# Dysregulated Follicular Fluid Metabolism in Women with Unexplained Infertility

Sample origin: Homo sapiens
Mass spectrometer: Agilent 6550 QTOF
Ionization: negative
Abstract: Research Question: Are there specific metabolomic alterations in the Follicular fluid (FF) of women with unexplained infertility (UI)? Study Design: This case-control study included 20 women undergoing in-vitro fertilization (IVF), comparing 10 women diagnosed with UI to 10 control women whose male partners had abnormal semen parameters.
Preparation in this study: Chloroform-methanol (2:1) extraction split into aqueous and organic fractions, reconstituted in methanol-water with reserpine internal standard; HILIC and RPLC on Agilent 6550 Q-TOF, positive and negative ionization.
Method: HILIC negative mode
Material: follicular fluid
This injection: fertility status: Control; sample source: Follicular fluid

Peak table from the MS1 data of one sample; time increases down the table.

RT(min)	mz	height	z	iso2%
8.51	138.8595	3.4e2	-	-
8.58	158.9793	5.7e2	-	-
8.58	628.8731	4.7e2	-	-
8.62	130.9685	7.5e2	-	-
8.62	163.0034	6.8e2	-	-
8.62	134.8929	5.4e2	-	-
8.62	503.0348	3.4e2	-	-
8.66	394.9855	3.9e2	-	-
8.66	171.0437	3.3e2	-	-
8.68	351.8433	6.7e2	-	-
8.68	152.9779	5.1e2	-	-
8.68	373.9026	2.7e2	-	-
8.69	644.8507	5.7e2	-	-
8.69	530.9627	4.5e2	-	-
8.71	113.9877	9.9e2	-	-
8.71	228.9909	3.7e2	-	-
8.74	277.1808	7.8e2	-	-
8.74	158.9760	5.5e2	-	-
8.74	242.9889	4.9e2	-	-
8.74	666.9381	4.3e2	-	-
8.74	222.8415	3.8e2	-	-
8.74	514.9864	3.6e2	-	-
8.78	500.9149	5.4e2	-	-
8.78	293.1757	5.0e2	-	-
8.78	220.9855	3.5e2	-	-
8.81	171.0186	6.6e2	-	-
8.81	499.9180	5.8e2	-	-
8.81	284.9309	5.6e2	-	-
8.81	786.8407	5.3e2	-	-
8.81	379.0068	4.8e2	-	-
8.81	178.9905	3.9e2	-	-
8.81	784.8383	3.3e2	-	-
8.81	463.0896	3.2e2	-	-
8.81	800.8168	3.1e2	-	-
8.81	442.8954	3.1e2	-	-
8.85	221.1188	9.2e2	-	-
8.85	123.0077	4.3e2	-	-
8.85	190.9951	3.4e2	-	-
8.86	130.0583	7.7e2	-	-
8.86	308.9986	6.0e2	-	-
8.86	265.0303	5.5e2	-	-
8.86	152.9793	5.1e2	-	-
8.88	379.9208	6.5e2	-	-
8.88	162.9982	5.3e2	-	-
8.90	186.9986	3.5e2	-	-
8.91	127.0039	4.5e2	-	-
8.95	288.8772	6.1e2	-	-
8.99	170.9442	8.9e2	-	-
8.99	114.9889	4.7e2	-	-
8.99	259.0002	4.3e2	-	-
8.99	247.0242	3.6e2	-	-
9.02	130.9661	6.9e2	-	-
9.02	158.9788	6.7e2	-	-
9.02	265.1479	4.4e2	-	-
9.04	264.9346	4.8e2	-	-
9.06	610.0594	4.6e2	-	-
9.07	290.8716	3.5e2	-	-
9.09	171.0194	5.0e2	-	-
9.09	170.9893	5.0e2	-	-
9.09	656.8838	4.0e2	-	-
9.11	220.9830	3.8e2	-	-
9.14	253.8260	3.1e2	-	-
9.14	333.8385	2.8e2	-	-
9.18	132.9942	7.3e2	-	-
9.18	353.8410	3.3e2	-	-
9.23	230.9881	5.8e2	-	-
9.24	164.9271	5.2e2	-	-
9.24	237.0920	4.5e2	-	-
9.24	146.0249	3.6e2	-	-
9.26	178.8237	4.2e2	-	-
9.26	123.0076	4.1e2	-	-
9.26	101.0600	4.0e2	-	-
9.28	110.9833	5.7e2	-	-
9.28	224.9948	5.3e2	-	-
9.29	187.0015	4.1e2	-	-
9.29	153.0182	4.1e2	-	-
9.31	216.9883	5.0e2	-	-
9.31	266.9866	3.0e2	-	-
9.35	161.8410	8.0e2	-	-
9.43	254.9853	4.3e2	-	-
9.43	341.0061	3.7e2	-	-
9.44	136.8918	4.5e2	-	-
9.44	144.8720	4.4e2	-	-
9.44	271.8312	3.7e2	-	-
9.46	223.8359	6.6e2	-	-
9.46	194.0799	3.5e2	-	-
9.46	324.9960	3.3e2	-	-
9.48	130.0557	3.8e2	-	-
9.48	202.8023	3.7e2	-	-
9.49	175.8276	7.3e2	-	-
9.49	240.9952	4.0e2	-	-
9.51	174.0398	4.8e2	-	-
9.55	218.9879	6.0e2	-	-
9.55	144.9915	5.5e2	-	-
9.55	113.0241	4.7e2	-	-
9.55	146.0247	4.1e2	-	-
9.55	198.9995	3.2e2	-	-
9.55	307.0009	2.6e2	-	-
9.62	220.9846	4.5e2	-	-
9.62	253.8260	3.8e2	-	-
